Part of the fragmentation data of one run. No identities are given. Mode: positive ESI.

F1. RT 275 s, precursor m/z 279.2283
m/z: 81.0725 y: 70
m/z: 93.0690 y: 74
m/z: 109.1009 y: 100
m/z: 119.0871 y: 56
m/z: 121.1018 y: 47
m/z: 133.1019 y: 53
m/z: 149.0211 y: 50
m/z: 163.1078 y: 65
m/z: 181.0444 y: 50
m/z: 205.1932 y: 68
m/z: 223.2004 y: 56
m/z: 245.2287 y: 86
m/z: 263.1583 y: 55
m/z: 263.2342 y: 49

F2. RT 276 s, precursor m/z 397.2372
m/z: 117.0891 y: 2
m/z: 342.2536 y: 2
m/z: 379.2232 y: 4
m/z: 379.3140 y: 2
m/z: 395.1719 y: 7
m/z: 395.2206 y: 62
m/z: 397.2375 y: 100

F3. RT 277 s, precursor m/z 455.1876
m/z: 97.0678 y: 9
m/z: 119.0842 y: 14
m/z: 141.0539 y: 12
m/z: 171.0125 y: 9
m/z: 250.1402 y: 11
m/z: 275.1115 y: 10
m/z: 283.1662 y: 9
m/z: 293.1385 y: 10
m/z: 335.1486 y: 13
m/z: 395.1627 y: 13
m/z: 453.2197 y: 16
m/z: 453.2711 y: 9
m/z: 453.3162 y: 12
m/z: 455.1913 y: 100

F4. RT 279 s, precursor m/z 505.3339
m/z: 115.9629 y: 3
m/z: 249.1845 y: 3
m/z: 251.1609 y: 2
m/z: 262.1422 y: 3
m/z: 265.1747 y: 8
m/z: 277.1833 y: 3
m/z: 279.2081 y: 3
m/z: 341.7064 y: 3
m/z: 348.1807 y: 2
m/z: 445.2484 y: 3
m/z: 486.3711 y: 2
m/z: 503.2739 y: 4
m/z: 503.3143 y: 11
m/z: 505.3362 y: 100

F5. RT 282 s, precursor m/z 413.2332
m/z: 125.0209 y: 12
m/z: 143.0136 y: 6
m/z: 155.0190 y: 5
m/z: 234.1375 y: 5
m/z: 269.1138 y: 5
m/z: 314.1942 y: 4
m/z: 325.1827 y: 13
m/z: 327.1671 y: 6
m/z: 393.2917 y: 6
m/z: 395.3138 y: 7
m/z: 397.3133 y: 8
m/z: 411.2165 y: 81
m/z: 411.3041 y: 100
m/z: 413.2293 y: 81

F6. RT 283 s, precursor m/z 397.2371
m/z: 377.2151 y: 5
m/z: 379.2232 y: 4
m/z: 395.2224 y: 89
m/z: 397.2375 y: 100

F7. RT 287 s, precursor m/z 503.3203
m/z: 85.0286 y: 5
m/z: 93.0696 y: 4
m/z: 97.0628 y: 5
m/z: 97.1036 y: 5
m/z: 133.0974 y: 5
m/z: 145.1018 y: 4
m/z: 251.1640 y: 4
m/z: 274.1293 y: 4
m/z: 293.1680 y: 7
m/z: 357.2382 y: 4
m/z: 372.2222 y: 5
m/z: 493.2882 y: 4
m/z: 501.2578 y: 5
m/z: 503.3208 y: 100

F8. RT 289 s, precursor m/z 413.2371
m/z: 83.0862 y: 5
m/z: 125.0215 y: 11
m/z: 161.0600 y: 4
m/z: 297.1528 y: 8
m/z: 297.2221 y: 5
m/z: 299.1321 y: 5
m/z: 313.1372 y: 5
m/z: 325.1785 y: 7
m/z: 327.1609 y: 10
m/z: 393.2908 y: 7
m/z: 395.2231 y: 6
m/z: 411.2169 y: 53
m/z: 411.3057 y: 100
m/z: 413.2314 y: 86

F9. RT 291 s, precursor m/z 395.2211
m/z: 77.0041 y: 3
m/z: 123.0786 y: 2
m/z: 159.0844 y: 1
m/z: 207.1370 y: 1
m/z: 221.1075 y: 1
m/z: 277.1380 y: 1
m/z: 308.2011 y: 1
m/z: 377.2142 y: 3
m/z: 379.2299 y: 1
m/z: 379.3148 y: 2
m/z: 393.2116 y: 3
m/z: 393.2761 y: 1
m/z: 393.3053 y: 1
m/z: 395.2222 y: 100

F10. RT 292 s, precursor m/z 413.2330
m/z: 93.0695 y: 4
m/z: 125.0213 y: 6
m/z: 167.0614 y: 9
m/z: 179.0677 y: 5
m/z: 221.1164 y: 6
m/z: 227.1067 y: 5
m/z: 263.1654 y: 5
m/z: 299.1319 y: 7
m/z: 325.1788 y: 13
m/z: 341.1741 y: 4
m/z: 393.2967 y: 10
m/z: 411.2162 y: 74
m/z: 411.3040 y: 88
m/z: 413.2327 y: 100

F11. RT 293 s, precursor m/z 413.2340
m/z: 125.0198 y: 9
m/z: 213.0529 y: 6
m/z: 269.1507 y: 5
m/z: 283.1371 y: 7
m/z: 299.1286 y: 5
m/z: 313.1392 y: 5
m/z: 325.1844 y: 6
m/z: 327.1534 y: 5
m/z: 339.1917 y: 5
m/z: 393.2964 y: 7
m/z: 394.2934 y: 8
m/z: 411.2182 y: 75
m/z: 411.3031 y: 100
m/z: 413.2317 y: 81

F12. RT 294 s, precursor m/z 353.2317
m/z: 95.0177 y: 9
m/z: 95.0484 y: 12
m/z: 125.0214 y: 11
m/z: 193.1196 y: 12
m/z: 209.1129 y: 10
m/z: 263.1643 y: 15
m/z: 265.1747 y: 33
m/z: 293.2069 y: 9
m/z: 319.2104 y: 9
m/z: 331.3054 y: 15
m/z: 335.2140 y: 10
m/z: 337.2172 y: 76
m/z: 351.2123 y: 65
m/z: 353.2264 y: 100

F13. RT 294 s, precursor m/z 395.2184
m/z: 95.0151 y: 1
m/z: 113.0624 y: 1
m/z: 137.0562 y: 1
m/z: 285.1854 y: 1
m/z: 295.1199 y: 1
m/z: 335.1414 y: 1
m/z: 337.1639 y: 2
m/z: 341.2452 y: 2
m/z: 377.2155 y: 2
m/z: 379.2357 y: 2
m/z: 379.3166 y: 2
m/z: 380.3116 y: 1
m/z: 393.2109 y: 3
m/z: 395.2223 y: 100

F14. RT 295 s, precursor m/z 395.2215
m/z: 95.0864 y: 1
m/z: 143.1081 y: 1
m/z: 285.2022 y: 1
m/z: 299.1969 y: 1
m/z: 307.2037 y: 1
m/z: 340.2301 y: 1
m/z: 341.2409 y: 2
m/z: 377.2081 y: 2
m/z: 378.2560 y: 1
m/z: 379.2269 y: 2
m/z: 379.3095 y: 2
m/z: 386.7719 y: 1
m/z: 393.2216 y: 2
m/z: 395.2221 y: 100

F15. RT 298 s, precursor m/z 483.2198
m/z: 117.0892 y: 5
m/z: 139.0741 y: 7
m/z: 203.1406 y: 6
m/z: 247.1712 y: 5
m/z: 299.1936 y: 6
m/z: 303.1588 y: 11
m/z: 304.1633 y: 6
m/z: 363.1770 y: 17
m/z: 374.2307 y: 5
m/z: 423.1901 y: 9
m/z: 480.2576 y: 6
m/z: 481.1997 y: 6
m/z: 481.2523 y: 6
m/z: 483.2198 y: 100

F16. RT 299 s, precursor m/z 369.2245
m/z: 125.0212 y: 16
m/z: 151.0749 y: 13
m/z: 153.0001 y: 16
m/z: 171.0140 y: 16
m/z: 179.1009 y: 18
m/z: 239.1124 y: 22
m/z: 281.1754 y: 19
m/z: 351.1940 y: 20
m/z: 353.2172 y: 37
m/z: 353.2836 y: 16
m/z: 355.3023 y: 14
m/z: 367.2079 y: 36
m/z: 367.2729 y: 20
m/z: 369.2216 y: 100

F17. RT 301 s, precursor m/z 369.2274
m/z: 77.0055 y: 15
m/z: 95.0140 y: 15
m/z: 151.0766 y: 12
m/z: 165.0883 y: 16
m/z: 185.0648 y: 18
m/z: 193.0937 y: 15
m/z: 235.1209 y: 13
m/z: 279.1479 y: 13
m/z: 281.1726 y: 19
m/z: 351.2024 y: 21
m/z: 353.2152 y: 17
m/z: 367.2083 y: 28
m/z: 367.2694 y: 14
m/z: 369.2238 y: 100

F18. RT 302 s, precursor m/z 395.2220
m/z: 101.0564 y: 1
m/z: 133.0993 y: 1
m/z: 183.0630 y: 1
m/z: 185.0569 y: 2
m/z: 215.0186 y: 1
m/z: 273.1829 y: 1
m/z: 335.1796 y: 1
m/z: 359.2655 y: 2
m/z: 377.2130 y: 2
m/z: 379.2316 y: 3
m/z: 379.3138 y: 3
m/z: 393.2102 y: 3
m/z: 393.2684 y: 1
m/z: 395.2220 y: 100

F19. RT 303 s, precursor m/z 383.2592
m/z: 81.0697 y: 2
m/z: 95.0842 y: 3
m/z: 187.1097 y: 2
m/z: 286.1830 y: 2
m/z: 349.2460 y: 2
m/z: 349.3155 y: 2
m/z: 363.2455 y: 3
m/z: 364.2609 y: 2
m/z: 365.2407 y: 4
m/z: 371.7653 y: 2
m/z: 381.1880 y: 15
m/z: 381.2438 y: 49
m/z: 381.3245 y: 3
m/z: 383.2590 y: 100

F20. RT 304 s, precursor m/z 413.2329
m/z: 139.0346 y: 6
m/z: 150.0675 y: 5
m/z: 207.0994 y: 6
m/z: 249.1469 y: 4
m/z: 255.1033 y: 5
m/z: 291.1924 y: 5
m/z: 299.1292 y: 4
m/z: 311.1338 y: 4
m/z: 311.2035 y: 5
m/z: 327.1563 y: 4
m/z: 393.2870 y: 5
m/z: 411.2178 y: 50
m/z: 411.3036 y: 100
m/z: 413.2337 y: 72

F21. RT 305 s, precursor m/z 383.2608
m/z: 133.1034 y: 2
m/z: 321.1630 y: 3
m/z: 365.2442 y: 4
m/z: 381.1875 y: 27
m/z: 381.2430 y: 69
m/z: 383.2581 y: 100

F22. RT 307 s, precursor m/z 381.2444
m/z: 81.0705 y: 5
m/z: 93.0722 y: 2
m/z: 95.0823 y: 3
m/z: 123.0434 y: 3
m/z: 229.1206 y: 2
m/z: 291.1989 y: 2
m/z: 322.2205 y: 3
m/z: 325.2669 y: 3
m/z: 327.2653 y: 4
m/z: 345.2443 y: 4
m/z: 363.2375 y: 4
m/z: 364.2629 y: 7
m/z: 379.2263 y: 8
m/z: 381.2437 y: 100

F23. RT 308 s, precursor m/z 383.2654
m/z: 133.1019 y: 6
m/z: 143.0500 y: 5
m/z: 151.0713 y: 3
m/z: 175.1454 y: 4
m/z: 205.1677 y: 4
m/z: 222.1584 y: 4
m/z: 283.1136 y: 4
m/z: 364.2621 y: 4
m/z: 365.2603 y: 5
m/z: 366.2718 y: 5
m/z: 367.2326 y: 4
m/z: 367.2702 y: 5
m/z: 381.1928 y: 16
m/z: 381.2440 y: 100

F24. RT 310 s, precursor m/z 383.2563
m/z: 77.0048 y: 2
m/z: 153.0029 y: 2
m/z: 171.1357 y: 4
m/z: 198.0941 y: 2
m/z: 211.0942 y: 1
m/z: 239.1098 y: 3
m/z: 295.1842 y: 2
m/z: 363.2444 y: 1
m/z: 364.2547 y: 2
m/z: 365.2525 y: 2
m/z: 367.2720 y: 3
m/z: 381.1902 y: 7
m/z: 381.2427 y: 47
m/z: 383.2582 y: 100

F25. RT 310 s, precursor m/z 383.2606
m/z: 365.2664 y: 2
m/z: 366.2803 y: 2
m/z: 381.1870 y: 5
m/z: 381.2421 y: 52
m/z: 383.2585 y: 100

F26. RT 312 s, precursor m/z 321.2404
m/z: 95.0873 y: 2
m/z: 121.1041 y: 2
m/z: 123.0813 y: 3
m/z: 153.0067 y: 1
m/z: 167.0285 y: 2
m/z: 171.0148 y: 4
m/z: 181.0468 y: 3
m/z: 235.1639 y: 2
m/z: 239.1121 y: 4
m/z: 269.1526 y: 2
m/z: 301.1619 y: 3
m/z: 319.1894 y: 3
m/z: 319.2253 y: 41
m/z: 321.2386 y: 100

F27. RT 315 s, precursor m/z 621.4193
m/z: 245.9376 y: 29
m/z: 246.9213 y: 17
m/z: 247.9322 y: 15
m/z: 267.9400 y: 14
m/z: 269.9363 y: 14
m/z: 287.9480 y: 13
m/z: 331.9536 y: 16
m/z: 393.9700 y: 17
m/z: 413.9767 y: 13
m/z: 475.9952 y: 15
m/z: 477.9890 y: 20
m/z: 540.0060 y: 40
m/z: 558.0178 y: 24
m/z: 621.4194 y: 100

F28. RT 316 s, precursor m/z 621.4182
m/z: 245.9372 y: 22
m/z: 247.9335 y: 14
m/z: 287.9476 y: 12
m/z: 289.9423 y: 9
m/z: 331.9547 y: 12
m/z: 351.9587 y: 9
m/z: 393.9703 y: 18
m/z: 413.9780 y: 14
m/z: 455.9884 y: 11
m/z: 475.9940 y: 14
m/z: 477.9911 y: 18
m/z: 540.0045 y: 36
m/z: 558.0170 y: 16
m/z: 621.4178 y: 100

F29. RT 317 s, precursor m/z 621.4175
m/z: 245.9370 y: 22
m/z: 246.9202 y: 18
m/z: 247.9315 y: 14
m/z: 269.9373 y: 14
m/z: 289.9442 y: 22
m/z: 331.9549 y: 20
m/z: 351.9597 y: 15
m/z: 393.9717 y: 23
m/z: 455.9886 y: 15
m/z: 475.9931 y: 19
m/z: 477.9892 y: 24
m/z: 540.0063 y: 51
m/z: 558.0176 y: 25
m/z: 621.4193 y: 100

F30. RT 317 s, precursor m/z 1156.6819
m/z: 212.1603 y: 19
m/z: 214.0838 y: 14
m/z: 232.0939 y: 27
m/z: 327.1615 y: 16
m/z: 425.2384 y: 45
m/z: 488.2850 y: 15
m/z: 538.3239 y: 29
m/z: 556.3339 y: 27
m/z: 601.3572 y: 47
m/z: 669.4221 y: 16
m/z: 945.5287 y: 40
m/z: 946.5243 y: 15
m/z: 947.5405 y: 13
m/z: 1156.6833 y: 100

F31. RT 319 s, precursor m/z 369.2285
m/z: 77.0062 y: 44
m/z: 125.0198 y: 36
m/z: 137.0570 y: 45
m/z: 179.1039 y: 46
m/z: 181.0833 y: 32
m/z: 193.1197 y: 47
m/z: 209.1147 y: 50
m/z: 221.1490 y: 33
m/z: 267.1458 y: 30
m/z: 281.1693 y: 53
m/z: 297.1820 y: 30
m/z: 353.2896 y: 38
m/z: 367.2049 y: 74
m/z: 367.2638 y: 100

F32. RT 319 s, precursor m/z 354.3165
m/z: 77.0054 y: 14
m/z: 95.0137 y: 10
m/z: 95.0865 y: 11
m/z: 195.0861 y: 18
m/z: 213.0912 y: 10
m/z: 313.2925 y: 10
m/z: 319.2072 y: 10
m/z: 331.3014 y: 40
m/z: 332.3049 y: 19
m/z: 337.2188 y: 100
m/z: 338.2214 y: 23
m/z: 339.2339 y: 19
m/z: 352.2159 y: 25
m/z: 354.3209 y: 26

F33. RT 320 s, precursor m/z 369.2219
m/z: 77.0047 y: 22
m/z: 125.0199 y: 41
m/z: 139.0337 y: 15
m/z: 151.0740 y: 15
m/z: 179.1020 y: 16
m/z: 207.1345 y: 20
m/z: 209.1143 y: 18
m/z: 221.1514 y: 16
m/z: 267.1147 y: 18
m/z: 267.1581 y: 25
m/z: 353.2230 y: 19
m/z: 367.2063 y: 38
m/z: 367.2555 y: 40
m/z: 369.2205 y: 100

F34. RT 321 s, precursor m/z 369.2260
m/z: 77.0054 y: 28
m/z: 83.0104 y: 19
m/z: 123.0432 y: 14
m/z: 123.1177 y: 16
m/z: 125.0205 y: 39
m/z: 137.0579 y: 13
m/z: 171.0844 y: 13
m/z: 179.1024 y: 15
m/z: 281.1716 y: 14
m/z: 353.2153 y: 25
m/z: 353.2829 y: 25
m/z: 367.2031 y: 47
m/z: 367.2633 y: 40
m/z: 369.2217 y: 100

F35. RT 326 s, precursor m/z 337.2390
m/z: 121.0989 y: 4
m/z: 125.0192 y: 11
m/z: 171.0148 y: 4
m/z: 179.1013 y: 4
m/z: 195.0641 y: 3
m/z: 235.1325 y: 3
m/z: 249.1814 y: 8
m/z: 277.1793 y: 5
m/z: 303.1806 y: 6
m/z: 319.2170 y: 5
m/z: 335.1599 y: 3
m/z: 335.2186 y: 100

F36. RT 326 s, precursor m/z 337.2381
m/z: 125.0192 y: 10
m/z: 149.0961 y: 4
m/z: 159.0482 y: 4
m/z: 165.0890 y: 5
m/z: 179.0996 y: 4
m/z: 193.0826 y: 6
m/z: 207.1345 y: 4
m/z: 221.1100 y: 4
m/z: 237.1434 y: 4
m/z: 239.1173 y: 4
m/z: 249.1843 y: 15
m/z: 303.1810 y: 6
m/z: 319.2196 y: 11
m/z: 335.2184 y: 100

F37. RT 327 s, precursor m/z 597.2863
m/z: 135.0828 y: 7
m/z: 171.0122 y: 9
m/z: 251.1998 y: 9
m/z: 297.1808 y: 12
m/z: 307.1878 y: 7
m/z: 309.2022 y: 28
m/z: 325.2488 y: 11
m/z: 333.2030 y: 7
m/z: 341.2489 y: 14
m/z: 477.2461 y: 13
m/z: 537.2641 y: 17
m/z: 595.2710 y: 40
m/z: 595.3863 y: 11
m/z: 597.2891 y: 100

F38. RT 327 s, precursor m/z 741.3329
m/z: 351.2153 y: 9
m/z: 381.2429 y: 62
m/z: 382.2462 y: 19
m/z: 383.2589 y: 100
m/z: 384.2625 y: 27
m/z: 395.2218 y: 10
m/z: 397.2426 y: 13
m/z: 411.2131 y: 9
m/z: 414.2334 y: 7
m/z: 681.3192 y: 9
m/z: 737.5042 y: 12
m/z: 738.5045 y: 13
m/z: 739.3676 y: 12
m/z: 741.3329 y: 53

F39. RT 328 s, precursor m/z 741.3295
m/z: 343.2614 y: 7
m/z: 369.2268 y: 6
m/z: 381.2431 y: 51
m/z: 382.2459 y: 16
m/z: 383.2591 y: 100
m/z: 384.2592 y: 25
m/z: 395.2199 y: 14
m/z: 397.2347 y: 16
m/z: 413.2356 y: 12
m/z: 737.5099 y: 10
m/z: 738.4995 y: 7
m/z: 739.3269 y: 8
m/z: 739.3786 y: 11
m/z: 741.3314 y: 42

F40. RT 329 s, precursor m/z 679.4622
m/z: 319.2231 y: 10
m/z: 321.2426 y: 26
m/z: 333.2070 y: 9
m/z: 335.2203 y: 13
m/z: 337.2426 y: 6
m/z: 349.1972 y: 8
m/z: 351.2165 y: 22
m/z: 369.2270 y: 9
m/z: 381.2432 y: 33
m/z: 382.2443 y: 11
m/z: 383.2567 y: 33
m/z: 384.2621 y: 6
m/z: 677.4528 y: 10
m/z: 679.4631 y: 100

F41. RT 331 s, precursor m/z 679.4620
m/z: 171.0145 y: 3
m/z: 319.2231 y: 6
m/z: 321.2394 y: 12
m/z: 335.2190 y: 6
m/z: 337.2318 y: 7
m/z: 349.2004 y: 3
m/z: 351.2141 y: 13
m/z: 365.1967 y: 3
m/z: 369.2234 y: 4
m/z: 381.2440 y: 13
m/z: 382.2446 y: 6
m/z: 383.2594 y: 18
m/z: 677.4662 y: 3
m/z: 679.4624 y: 100

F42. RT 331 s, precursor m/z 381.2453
m/z: 77.0044 y: 1
m/z: 95.0154 y: 2
m/z: 95.0488 y: 1
m/z: 143.1428 y: 1
m/z: 171.0138 y: 1
m/z: 173.0921 y: 1
m/z: 322.2103 y: 1
m/z: 326.2556 y: 1
m/z: 345.2792 y: 1
m/z: 346.2581 y: 1
m/z: 363.2311 y: 1
m/z: 365.2554 y: 2
m/z: 379.2364 y: 4
m/z: 381.2432 y: 100

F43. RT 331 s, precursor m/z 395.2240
m/z: 77.0042 y: 2
m/z: 145.0418 y: 2
m/z: 177.0886 y: 2
m/z: 323.2357 y: 3
m/z: 335.1764 y: 2
m/z: 341.2475 y: 4
m/z: 378.2223 y: 2
m/z: 379.2307 y: 3
m/z: 379.3203 y: 17
m/z: 380.2630 y: 2
m/z: 380.3145 y: 2
m/z: 393.2104 y: 5
m/z: 393.2558 y: 4
m/z: 395.2224 y: 100

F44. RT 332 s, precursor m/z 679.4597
m/z: 319.2255 y: 3
m/z: 321.2405 y: 11
m/z: 322.2457 y: 3
m/z: 333.2007 y: 5
m/z: 335.2183 y: 7
m/z: 337.2345 y: 3
m/z: 343.2701 y: 4
m/z: 351.2129 y: 9
m/z: 369.2249 y: 7
m/z: 381.2465 y: 12
m/z: 382.2448 y: 3
m/z: 383.2572 y: 16
m/z: 395.2152 y: 3
m/z: 679.4614 y: 100

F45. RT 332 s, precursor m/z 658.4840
m/z: 115.0730 y: 17
m/z: 117.0899 y: 85
m/z: 175.1324 y: 100
m/z: 233.1719 y: 55
m/z: 291.2143 y: 23
m/z: 295.2281 y: 18
m/z: 333.2036 y: 35
m/z: 335.2218 y: 24
m/z: 337.2335 y: 20
m/z: 349.2043 y: 19
m/z: 351.2157 y: 29
m/z: 369.2176 y: 17
m/z: 655.3006 y: 46
m/z: 656.3698 y: 17

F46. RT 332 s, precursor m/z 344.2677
m/z: 77.0052 y: 21
m/z: 81.0695 y: 4
m/z: 95.0158 y: 15
m/z: 95.0858 y: 6
m/z: 109.1006 y: 5
m/z: 287.2025 y: 3
m/z: 307.2456 y: 3
m/z: 325.2557 y: 100
m/z: 326.2578 y: 27
m/z: 327.2624 y: 7
m/z: 342.2538 y: 6
m/z: 344.2688 y: 18

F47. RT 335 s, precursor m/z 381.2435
m/z: 77.0047 y: 1
m/z: 167.0325 y: 1
m/z: 209.1597 y: 1
m/z: 246.1083 y: 1
m/z: 291.1997 y: 1
m/z: 343.2593 y: 1
m/z: 346.2582 y: 1
m/z: 363.2303 y: 1
m/z: 363.3136 y: 1
m/z: 364.2717 y: 1
m/z: 365.2488 y: 1
m/z: 378.8038 y: 1
m/z: 379.2285 y: 5
m/z: 381.2435 y: 100

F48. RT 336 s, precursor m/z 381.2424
m/z: 77.0047 y: 1
m/z: 96.0866 y: 1
m/z: 109.0631 y: 1
m/z: 131.0884 y: 1
m/z: 243.1608 y: 1
m/z: 267.0884 y: 1
m/z: 267.1942 y: 1
m/z: 286.8413 y: 1
m/z: 345.2305 y: 1
m/z: 363.2451 y: 1
m/z: 365.2615 y: 1
m/z: 377.3856 y: 1
m/z: 379.2402 y: 2
m/z: 381.2428 y: 100

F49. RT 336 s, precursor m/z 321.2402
m/z: 319.2236 y: 50
m/z: 321.2390 y: 100

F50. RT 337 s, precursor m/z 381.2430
m/z: 95.0844 y: 1
m/z: 328.1736 y: 1
m/z: 344.2635 y: 1
m/z: 345.6925 y: 1
m/z: 347.2381 y: 1
m/z: 363.2314 y: 1
m/z: 363.3150 y: 1
m/z: 364.2737 y: 1
m/z: 365.2458 y: 1
m/z: 370.7567 y: 1
m/z: 379.1988 y: 1
m/z: 379.2354 y: 3
m/z: 379.2996 y: 1
m/z: 381.2430 y: 100

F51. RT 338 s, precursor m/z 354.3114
m/z: 75.0271 y: 16
m/z: 77.0060 y: 39
m/z: 95.0146 y: 19
m/z: 99.0618 y: 14
m/z: 113.0789 y: 16
m/z: 117.0727 y: 14
m/z: 131.0882 y: 30
m/z: 147.0834 y: 17
m/z: 313.2928 y: 35
m/z: 331.3018 y: 100
m/z: 332.3034 y: 24
m/z: 337.2157 y: 36
m/z: 339.2361 y: 18
m/z: 349.3105 y: 27

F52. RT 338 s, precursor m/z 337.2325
m/z: 80.0226 y: 3
m/z: 125.0237 y: 6
m/z: 137.0564 y: 7
m/z: 179.1051 y: 3
m/z: 193.0854 y: 5
m/z: 193.1193 y: 8
m/z: 237.1417 y: 4
m/z: 249.1814 y: 13
m/z: 265.1711 y: 4
m/z: 277.1725 y: 4
m/z: 321.2208 y: 3
m/z: 335.2181 y: 100
m/z: 335.2989 y: 5
m/z: 337.2342 y: 89

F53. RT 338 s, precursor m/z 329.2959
m/z: 77.0049 y: 54
m/z: 81.0716 y: 6
m/z: 95.0156 y: 49
m/z: 121.0125 y: 12
m/z: 151.0735 y: 18
m/z: 171.0128 y: 12
m/z: 179.1444 y: 8
m/z: 223.1187 y: 8
m/z: 293.2126 y: 21
m/z: 295.2288 y: 16
m/z: 307.2115 y: 22
m/z: 309.2614 y: 8
m/z: 311.2267 y: 8
m/z: 327.2709 y: 100

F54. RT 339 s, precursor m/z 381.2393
m/z: 77.0045 y: 1
m/z: 135.1174 y: 1
m/z: 168.9797 y: 1
m/z: 299.2151 y: 1
m/z: 317.9796 y: 1
m/z: 327.2376 y: 1
m/z: 344.2561 y: 1
m/z: 346.2489 y: 1
m/z: 363.2303 y: 1
m/z: 365.2732 y: 1
m/z: 379.2269 y: 2
m/z: 381.2439 y: 100

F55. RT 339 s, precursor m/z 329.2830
m/z: 77.0047 y: 53
m/z: 81.0692 y: 8
m/z: 95.0158 y: 54
m/z: 121.0111 y: 6
m/z: 137.0093 y: 10
m/z: 139.1139 y: 6
m/z: 171.0129 y: 6
m/z: 293.2107 y: 11
m/z: 295.2263 y: 18
m/z: 307.2091 y: 14
m/z: 309.2576 y: 12
m/z: 311.2217 y: 7
m/z: 311.2808 y: 7
m/z: 327.2707 y: 100

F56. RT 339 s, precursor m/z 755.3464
m/z: 343.2686 y: 24
m/z: 381.2418 y: 100
m/z: 382.2408 y: 22
m/z: 383.2563 y: 66
m/z: 395.2222 y: 80
m/z: 396.2251 y: 25
m/z: 397.2358 y: 59
m/z: 399.2479 y: 33
m/z: 425.2124 y: 23
m/z: 515.2674 y: 17
m/z: 695.3237 y: 15
m/z: 753.3723 y: 32
m/z: 753.5007 y: 16
m/z: 755.3496 y: 88

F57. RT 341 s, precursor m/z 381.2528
m/z: 81.0685 y: 43
m/z: 95.0848 y: 34
m/z: 123.0804 y: 44
m/z: 137.1316 y: 31
m/z: 216.1874 y: 34
m/z: 326.2604 y: 38
m/z: 327.2341 y: 39
m/z: 344.2623 y: 37
m/z: 361.2903 y: 30
m/z: 363.2292 y: 52
m/z: 363.2907 y: 30
m/z: 363.3257 y: 28
m/z: 371.6668 y: 34
m/z: 379.2223 y: 100

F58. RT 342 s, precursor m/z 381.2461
m/z: 95.0838 y: 1
m/z: 123.1162 y: 1
m/z: 197.0558 y: 1
m/z: 207.1005 y: 1
m/z: 215.1203 y: 1
m/z: 226.1440 y: 1
m/z: 239.1674 y: 1
m/z: 255.1857 y: 1
m/z: 257.1649 y: 1
m/z: 315.1825 y: 1
m/z: 338.9572 y: 1
m/z: 346.3376 y: 1
m/z: 379.2368 y: 2
m/z: 381.2433 y: 100

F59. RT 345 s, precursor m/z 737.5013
m/z: 89.0582 y: 3
m/z: 341.2488 y: 15
m/z: 343.2645 y: 6
m/z: 351.2172 y: 4
m/z: 365.1915 y: 3
m/z: 379.2255 y: 4
m/z: 381.2430 y: 96
m/z: 382.2447 y: 15
m/z: 383.2598 y: 10
m/z: 395.2323 y: 3
m/z: 678.3583 y: 3
m/z: 679.3478 y: 4
m/z: 735.4828 y: 6
m/z: 737.5020 y: 100

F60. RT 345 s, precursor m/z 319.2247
m/z: 137.0126 y: 1
m/z: 151.0752 y: 1
m/z: 153.0002 y: 1
m/z: 171.0140 y: 1
m/z: 205.1230 y: 1
m/z: 205.1947 y: 1
m/z: 221.2311 y: 1
m/z: 239.2354 y: 1
m/z: 245.2285 y: 1
m/z: 263.2388 y: 1
m/z: 303.2313 y: 1
m/z: 317.1559 y: 2
m/z: 317.2069 y: 6
m/z: 319.2236 y: 100

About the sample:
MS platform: maXis
Study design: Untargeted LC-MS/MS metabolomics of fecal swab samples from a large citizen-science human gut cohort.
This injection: run type: blank
Study: AmericanGut3K dataset
